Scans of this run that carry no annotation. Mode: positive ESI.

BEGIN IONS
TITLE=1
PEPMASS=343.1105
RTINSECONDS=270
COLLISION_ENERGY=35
144.024 2
146.039 26
164.050 12
173.022 14
191.033 60
209.043 100
227.054 17
325.100 3
343.111 36
END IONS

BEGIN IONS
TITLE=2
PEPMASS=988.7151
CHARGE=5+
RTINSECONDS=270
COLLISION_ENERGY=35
213.087 4
226.119 9
244.130 6
719.406 2
887.965 2
888.466 2
976.512 2
977.512 2
979.708 2
984.513 2
984.715 4
984.915 4
985.109 3
985.311 4
985.517 3
988.716 100
1052.554 2
1105.551 2
1106.558 2
1141.600 2
1142.096 2
1145.601 3
1145.850 6
1146.101 10
1146.351 7
1146.602 4
1146.853 2
1320.687 2
END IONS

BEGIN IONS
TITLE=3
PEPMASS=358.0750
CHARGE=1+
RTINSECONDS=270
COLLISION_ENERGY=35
113.995 6
132.005 19
159.996 10
161.004 90
162.012 15
163.019 6
176.999 16
179.014 52
207.037 18
208.013 11
217.017 25
219.032 14
224.008 39
225.016 13
230.052 24
232.068 14
235.028 6
235.059 10
242.018 12
248.063 62
250.079 21
266.073 8
268.088 6
277.061 5
282.068 29
295.072 44
313.082 100
358.075 24
END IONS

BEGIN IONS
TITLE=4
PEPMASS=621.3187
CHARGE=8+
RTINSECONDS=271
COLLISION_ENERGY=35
178.282 26
585.253 16
618.818 16
618.944 47
619.069 41
619.194 22
619.318 42
621.321 36
655.749 31
655.949 26
656.354 21
661.350 14
661.549 17
676.352 22
676.496 20
676.783 21
690.788 14
691.076 18
691.219 16
692.355 14
694.644 31
694.788 80
694.930 100
695.073 88
695.216 92
695.360 29
695.503 32
774.149 14
END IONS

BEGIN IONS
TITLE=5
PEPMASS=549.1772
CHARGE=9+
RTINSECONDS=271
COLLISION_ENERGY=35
397.030 17
456.210 10
569.257 21
579.604 9
592.312 18
601.566 15
603.568 16
603.693 78
603.818 77
603.943 100
604.068 59
604.193 46
604.319 9
604.570 9
606.041 17
606.185 21
606.328 14
645.350 14
645.517 10
645.685 10
657.023 25
657.190 33
657.357 11
675.703 10
675.871 15
676.037 15
676.204 14
706.880 16
END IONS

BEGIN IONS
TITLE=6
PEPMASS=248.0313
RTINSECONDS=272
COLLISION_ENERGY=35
56.942 5
59.068 7
63.960 3
72.937 17
79.913 3
84.964 6
88.066 12
90.948 16
113.964 6
114.015 3
130.997 8
133.013 10
144.001 62
159.996 67
162.011 100
165.911 3
178.007 19
180.022 39
188.128 3
196.017 3
203.038 56
207.005 7
225.016 48
225.043 5
243.027 4
248.032 23
END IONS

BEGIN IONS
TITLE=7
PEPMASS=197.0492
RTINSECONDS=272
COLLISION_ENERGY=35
53.924 4
62.982 4
81.070 7
85.028 4
95.085 9
99.044 5
113.082 6
119.085 5
134.046 7
137.070 4
179.039 9
197.049 100
END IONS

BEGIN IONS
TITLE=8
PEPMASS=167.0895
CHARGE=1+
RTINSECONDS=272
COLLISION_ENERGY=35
79.054 2
84.960 12
94.073 3
104.058 20
121.084 100
132.053 2
END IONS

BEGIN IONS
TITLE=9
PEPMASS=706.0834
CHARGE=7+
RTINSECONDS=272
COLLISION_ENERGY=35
178.281 4
207.112 2
213.087 2
226.119 3
569.257 6
592.312 3
700.083 3
703.651 3
703.796 2
706.084 100
773.317 3
774.017 5
774.219 4
774.421 5
774.619 2
788.226 5
788.426 8
788.626 6
788.827 4
789.026 3
811.044 2
848.454 3
886.362 8
887.366 4
887.964 9
888.465 8
888.967 5
1105.549 2
END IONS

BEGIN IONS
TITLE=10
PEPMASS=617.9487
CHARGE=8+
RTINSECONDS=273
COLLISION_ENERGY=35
178.283 17
569.257 26
606.328 10
615.823 9
617.950 100
656.856 9
657.023 17
657.189 16
657.525 13
676.037 11
676.205 18
676.372 9
689.648 11
689.791 38
689.934 40
690.078 38
690.220 36
706.715 14
706.882 22
707.049 26
707.215 26
707.382 16
764.568 10
774.219 10
788.225 12
788.426 13
788.627 12
887.964 10
END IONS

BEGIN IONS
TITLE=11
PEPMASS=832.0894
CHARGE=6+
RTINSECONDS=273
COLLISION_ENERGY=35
178.286 13
213.087 3
217.082 2
226.119 5
240.098 2
240.135 2
585.253 3
619.303 2
775.397 2
775.645 3
779.649 2
779.897 3
804.160 2
814.413 3
814.749 4
821.413 2
825.432 2
828.422 2
828.927 2
829.094 4
829.252 2
829.587 3
832.090 100
916.370 2
924.073 2
977.107 2
977.497 6
1005.449 2
END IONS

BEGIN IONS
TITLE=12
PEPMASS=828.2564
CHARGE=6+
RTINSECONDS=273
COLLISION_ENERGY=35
178.287 14
183.149 3
213.087 3
226.119 6
240.134 3
244.129 2
355.161 2
656.361 2
773.643 2
774.401 2
798.415 2
810.415 2
820.251 2
822.404 2
825.092 4
825.435 2
826.682 2
828.257 100
830.904 3
831.097 2
831.410 5
832.411 2
869.457 3
915.676 2
936.476 4
950.825 2
993.177 2
993.508 2
END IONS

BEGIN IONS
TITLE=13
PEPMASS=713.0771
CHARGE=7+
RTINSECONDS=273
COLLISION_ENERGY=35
226.119 18
660.550 24
660.750 21
666.151 18
666.350 25
666.750 19
710.652 27
710.793 66
710.937 42
711.080 38
711.222 36
711.364 18
713.081 46
779.649 32
779.899 48
780.150 53
780.401 24
780.651 17
814.418 77
814.586 100
814.753 91
814.920 67
815.087 40
815.253 44
815.421 30
830.908 55
831.411 48
831.914 18
END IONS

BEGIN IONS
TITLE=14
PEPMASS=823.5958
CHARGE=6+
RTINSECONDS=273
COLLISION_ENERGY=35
178.287 4
213.087 2
226.119 5
244.130 3
569.257 2
592.646 2
719.408 2
773.320 2
811.421 2
816.258 2
820.598 2
820.764 4
823.597 100
864.786 2
886.363 4
887.965 6
888.467 6
967.269 3
967.519 2
967.775 2
968.021 2
976.508 2
985.031 2
985.282 3
985.533 3
986.032 2
1052.558 2
1105.548 3
END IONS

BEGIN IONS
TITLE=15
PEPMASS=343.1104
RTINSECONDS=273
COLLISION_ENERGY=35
144.024 2
146.039 25
164.050 10
173.022 10
191.033 61
209.043 100
227.054 16
301.985 4
325.100 2
343.111 38
END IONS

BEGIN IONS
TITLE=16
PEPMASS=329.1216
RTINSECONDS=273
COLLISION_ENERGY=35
88.066 2
98.984 100
166.056 2
168.071 4
174.992 11
176.989 4
179.059 2
195.054 8
203.114 3
213.064 4
221.125 11
237.120 3
239.135 36
248.107 10
252.998 2
266.118 66
284.129 36
311.112 3
329.122 19
END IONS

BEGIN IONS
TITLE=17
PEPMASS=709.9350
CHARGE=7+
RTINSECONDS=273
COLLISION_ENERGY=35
226.119 5
655.748 12
655.950 9
661.348 10
661.546 5
661.748 7
661.948 8
694.786 5
695.073 6
695.358 5
707.078 5
707.221 12
707.362 13
707.505 9
707.649 10
707.792 6
709.936 100
773.901 5
810.248 5
810.416 17
810.584 16
810.752 16
810.918 19
811.085 8
826.431 5
830.906 12
831.408 9
831.907 7
END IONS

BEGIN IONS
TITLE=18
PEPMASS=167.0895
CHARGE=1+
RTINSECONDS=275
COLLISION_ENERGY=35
56.965 3
79.054 3
84.960 29
94.073 3
102.970 5
104.058 19
121.084 100
167.090 2
END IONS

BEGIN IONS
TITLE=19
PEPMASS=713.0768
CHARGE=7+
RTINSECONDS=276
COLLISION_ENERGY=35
226.119 17
660.550 22
660.750 25
660.951 14
665.948 15
666.149 36
666.350 28
666.550 22
666.751 14
698.360 14
710.651 28
710.794 39
710.937 38
711.080 38
711.225 36
711.510 14
713.081 54
779.900 14
780.151 18
814.253 14
814.419 58
814.586 100
814.753 67
814.921 70
815.087 41
815.254 16
830.909 36
831.411 25
END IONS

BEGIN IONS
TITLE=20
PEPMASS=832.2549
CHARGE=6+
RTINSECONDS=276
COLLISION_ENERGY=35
178.280 5
178.290 4
183.150 2
213.087 2
226.119 4
240.134 3
244.129 2
775.393 2
775.641 2
779.896 1
780.148 4
814.420 2
814.744 2
820.084 2
820.417 2
822.904 1
824.759 2
824.917 1
826.920 2
828.917 2
829.421 4
829.589 3
832.258 100
915.470 3
916.373 2
935.982 1
959.150 2
977.498 2
END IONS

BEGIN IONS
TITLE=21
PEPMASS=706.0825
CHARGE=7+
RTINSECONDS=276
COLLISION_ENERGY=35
178.288 2
207.113 3
226.119 3
244.129 3
327.203 3
569.257 3
697.945 3
700.816 3
706.083 100
716.068 3
719.404 3
756.613 2
764.403 3
773.313 2
774.014 5
774.220 6
774.416 3
785.025 3
788.226 7
788.429 3
788.628 9
886.362 9
887.364 4
887.965 5
888.465 10
930.984 2
946.014 3
1105.551 3
END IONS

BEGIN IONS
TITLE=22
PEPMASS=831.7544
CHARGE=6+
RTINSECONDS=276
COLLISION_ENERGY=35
178.279 67
178.289 100
213.087 43
226.119 72
240.134 40
244.129 29
258.109 23
344.128 23
442.229 24
775.648 24
775.895 36
779.896 47
780.146 27
797.418 27
814.753 26
814.922 34
820.423 28
822.409 32
824.752 26
827.417 26
829.088 24
829.759 43
831.747 43
833.261 44
910.143 29
916.371 25
923.871 23
977.509 26
END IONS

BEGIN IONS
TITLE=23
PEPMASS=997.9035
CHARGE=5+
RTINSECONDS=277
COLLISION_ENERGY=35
178.272 10
178.282 71
178.294 18
213.087 16
226.119 24
240.134 10
244.129 15
344.127 9
544.209 14
804.169 12
832.430 20
985.522 9
991.105 11
994.907 28
995.105 14
995.299 11
995.506 20
997.909 100
1039.861 13
1109.570 10
1109.909 10
1154.345 9
1154.594 25
1154.843 14
1155.086 14
1373.208 10
1660.798 12
1661.808 14
END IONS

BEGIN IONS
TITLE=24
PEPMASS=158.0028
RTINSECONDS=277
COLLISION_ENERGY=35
60.986 8
63.002 4
70.065 3
78.997 62
84.044 2
95.085 2
97.007 100
106.992 92
112.076 4
125.003 71
130.008 2
140.071 2
158.003 3
END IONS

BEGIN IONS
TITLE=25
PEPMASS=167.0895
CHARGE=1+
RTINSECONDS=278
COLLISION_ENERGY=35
56.965 4
79.054 3
84.960 41
94.073 3
102.970 6
104.058 20
121.084 100
167.090 2
END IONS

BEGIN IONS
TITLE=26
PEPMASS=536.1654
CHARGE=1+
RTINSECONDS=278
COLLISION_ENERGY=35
73.047 11
91.057 5
123.999 3
141.073 3
149.045 31
167.055 21
221.085 5
223.064 3
223.976 3
225.044 4
239.095 4
281.051 32
283.031 7
299.062 100
326.965 3
341.019 3
344.977 24
359.029 14
415.037 18
503.109 26
519.139 8
536.167 3
END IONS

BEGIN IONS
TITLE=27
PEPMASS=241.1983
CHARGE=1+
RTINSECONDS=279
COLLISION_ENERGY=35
55.054 4
59.031 4
75.026 67
81.070 4
93.037 100
115.058 5
199.997 6
208.207 3
213.167 8
241.199 36
END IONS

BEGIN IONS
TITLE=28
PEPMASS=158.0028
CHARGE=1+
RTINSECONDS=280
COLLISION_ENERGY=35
60.986 11
63.002 4
67.054 3
70.065 3
78.997 60
84.044 2
87.044 3
97.007 100
106.992 94
112.075 5
125.002 65
158.003 3
END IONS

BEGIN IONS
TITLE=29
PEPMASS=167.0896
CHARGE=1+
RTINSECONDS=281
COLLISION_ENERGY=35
56.965 6
79.054 3
84.960 53
94.073 3
102.970 9
104.058 21
121.084 100
125.986 2
132.053 2
167.090 2
END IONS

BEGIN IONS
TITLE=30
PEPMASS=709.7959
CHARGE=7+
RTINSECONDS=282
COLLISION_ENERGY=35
178.289 6
213.087 3
240.135 3
655.950 5
701.360 4
707.080 5
707.227 5
707.362 9
707.504 6
707.651 4
709.797 100
778.819 7
779.020 5
779.217 3
779.421 3
789.418 4
793.225 4
793.425 3
793.631 3
810.587 5
810.917 9
811.088 4
830.902 5
831.407 4
886.365 8
887.962 6
888.465 4
973.522 4
END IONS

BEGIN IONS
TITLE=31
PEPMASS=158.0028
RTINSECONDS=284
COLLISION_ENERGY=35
60.986 8
63.002 3
70.065 3
78.997 58
87.044 2
95.086 2
97.008 100
106.992 85
112.076 7
125.003 64
END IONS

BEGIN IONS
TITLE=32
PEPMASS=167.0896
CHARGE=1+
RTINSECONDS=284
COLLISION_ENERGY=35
56.965 7
79.054 4
84.960 59
94.073 3
102.970 10
104.057 23
121.084 100
132.052 2
167.090 3
END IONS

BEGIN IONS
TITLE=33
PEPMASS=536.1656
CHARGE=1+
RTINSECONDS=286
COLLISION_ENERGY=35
73.047 9
91.057 3
136.829 3
149.045 26
167.055 15
221.085 6
223.065 3
225.043 6
234.767 2
239.095 7
265.020 3
281.052 33
283.031 7
299.062 100
335.058 3
335.210 2
344.977 21
359.029 10
415.038 20
431.514 3
464.569 3
476.535 2
481.458 2
487.232 3
503.109 32
516.418 3
519.140 9
536.167 6
END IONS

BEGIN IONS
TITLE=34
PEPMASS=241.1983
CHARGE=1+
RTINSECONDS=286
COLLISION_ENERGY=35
75.026 77
81.070 3
93.037 100
115.057 9
199.907 3
199.997 5
212.966 3
213.167 6
230.155 4
232.919 3
241.199 40
END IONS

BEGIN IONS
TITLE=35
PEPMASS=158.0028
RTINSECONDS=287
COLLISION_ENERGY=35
60.986 7
63.002 2
70.065 2
78.997 57
87.044 3
95.086 3
97.008 100
106.992 84
112.076 5
125.003 71
158.003 3
END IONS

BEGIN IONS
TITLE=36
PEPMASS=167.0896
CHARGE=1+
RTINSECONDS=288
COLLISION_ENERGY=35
56.965 8
79.054 3
84.960 67
94.073 4
102.970 10
104.058 20
121.084 100
167.090 2
END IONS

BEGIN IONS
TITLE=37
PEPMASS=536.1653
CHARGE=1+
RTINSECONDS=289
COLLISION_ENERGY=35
73.047 7
87.925 2
91.057 6
149.045 25
167.055 16
198.972 3
221.084 6
223.064 5
225.043 4
239.095 4
259.970 3
281.051 37
283.030 5
299.062 100
341.021 4
344.977 20
359.029 9
415.037 20
503.108 28
519.140 10
536.166 6
END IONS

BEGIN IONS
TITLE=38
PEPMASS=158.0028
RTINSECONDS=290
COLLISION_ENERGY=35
60.986 7
70.065 2
78.997 41
95.085 2
97.007 100
106.992 63
112.076 4
120.024 2
125.002 70
158.003 2
END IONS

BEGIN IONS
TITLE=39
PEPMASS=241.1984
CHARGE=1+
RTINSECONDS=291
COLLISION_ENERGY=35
59.031 4
74.890 4
75.026 66
77.042 4
81.070 5
93.036 100
115.057 8
119.052 3
121.102 3
166.915 3
175.878 3
199.996 5
213.167 6
241.198 39
END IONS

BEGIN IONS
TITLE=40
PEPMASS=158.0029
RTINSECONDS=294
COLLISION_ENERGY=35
60.986 6
70.065 2
78.997 41
95.085 2
97.007 100
106.992 56
112.076 5
113.071 2
120.023 3
125.003 72
130.008 3
148.019 2
158.003 3
END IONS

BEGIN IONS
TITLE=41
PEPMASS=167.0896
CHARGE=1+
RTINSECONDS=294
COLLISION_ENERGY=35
56.965 7
79.054 3
84.960 71
94.073 2
102.970 11
104.058 18
120.981 2
121.084 100
125.986 2
132.053 2
167.090 2
END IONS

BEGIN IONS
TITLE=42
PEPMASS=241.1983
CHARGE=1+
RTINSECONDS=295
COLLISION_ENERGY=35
67.054 3
75.026 72
81.069 4
83.100 3
93.036 100
95.085 4
115.057 5
163.087 3
199.986 3
199.997 6
213.167 9
241.198 44
END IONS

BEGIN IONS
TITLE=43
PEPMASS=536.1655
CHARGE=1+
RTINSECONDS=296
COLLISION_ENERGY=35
73.047 10
91.057 7
92.897 3
149.045 22
167.055 18
194.804 2
210.814 3
221.084 5
223.064 6
239.095 5
265.019 3
281.051 38
283.030 5
299.062 100
326.965 4
344.977 19
359.029 13
415.037 20
503.108 30
519.139 10
536.165 9
END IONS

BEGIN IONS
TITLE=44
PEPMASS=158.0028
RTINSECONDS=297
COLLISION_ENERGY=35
60.986 10
63.002 3
67.054 2
70.065 3
78.997 52
84.044 2
84.081 2
95.085 4
97.007 100
106.992 82
112.075 5
115.086 2
125.002 67
130.008 4
158.003 2
END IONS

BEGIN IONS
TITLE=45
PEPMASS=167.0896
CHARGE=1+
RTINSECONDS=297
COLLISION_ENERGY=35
56.965 9
79.054 3
84.960 79
93.070 2
94.073 4
102.970 12
104.057 20
107.085 2
121.084 100
125.986 3
167.090 3
END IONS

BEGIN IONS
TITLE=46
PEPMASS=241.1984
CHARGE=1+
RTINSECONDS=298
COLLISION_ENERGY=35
70.058 3
75.026 84
81.070 6
93.036 100
95.049 3
115.057 8
213.167 8
241.199 44
END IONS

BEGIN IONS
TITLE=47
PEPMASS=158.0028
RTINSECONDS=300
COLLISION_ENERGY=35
60.986 10
63.002 3
67.054 2
70.065 3
78.997 58
95.085 3
97.007 100
106.992 91
112.076 6
120.024 2
125.002 71
134.987 2
158.003 4
END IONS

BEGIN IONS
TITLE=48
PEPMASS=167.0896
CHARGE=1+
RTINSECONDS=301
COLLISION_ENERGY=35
56.965 11
79.054 4
84.960 94
93.070 3
94.073 3
102.970 14
104.058 22
107.086 2
120.981 2
121.084 100
125.986 3
167.090 2
END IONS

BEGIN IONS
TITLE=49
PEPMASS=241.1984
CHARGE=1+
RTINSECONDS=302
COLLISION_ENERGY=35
62.087 4
75.026 72
93.037 100
115.057 8
130.137 3
131.085 3
199.997 5
213.167 7
217.180 4
241.199 37
END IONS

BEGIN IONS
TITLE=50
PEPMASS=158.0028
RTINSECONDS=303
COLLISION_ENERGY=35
60.986 9
63.002 3
70.065 2
78.997 57
84.044 3
87.044 2
95.085 3
97.008 100
98.060 2
106.992 85
112.076 4
125.003 69
158.003 3
END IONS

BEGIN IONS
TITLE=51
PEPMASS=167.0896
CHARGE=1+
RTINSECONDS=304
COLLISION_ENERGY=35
56.965 11
79.054 3
84.960 86
93.070 3
94.073 2
95.049 2
102.970 15
104.058 20
107.085 3
120.981 3
121.084 100
125.986 3
132.053 3
143.997 3
149.024 2
167.090 2
END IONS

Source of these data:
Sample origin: Homo sapiens
Acquired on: Thermo Orbitrap Fusion Lumos Tribrid
Clinical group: leukemia
Method: reversed-phase positive mode
Material: pre-infusion CD19 CAR-T cells
Run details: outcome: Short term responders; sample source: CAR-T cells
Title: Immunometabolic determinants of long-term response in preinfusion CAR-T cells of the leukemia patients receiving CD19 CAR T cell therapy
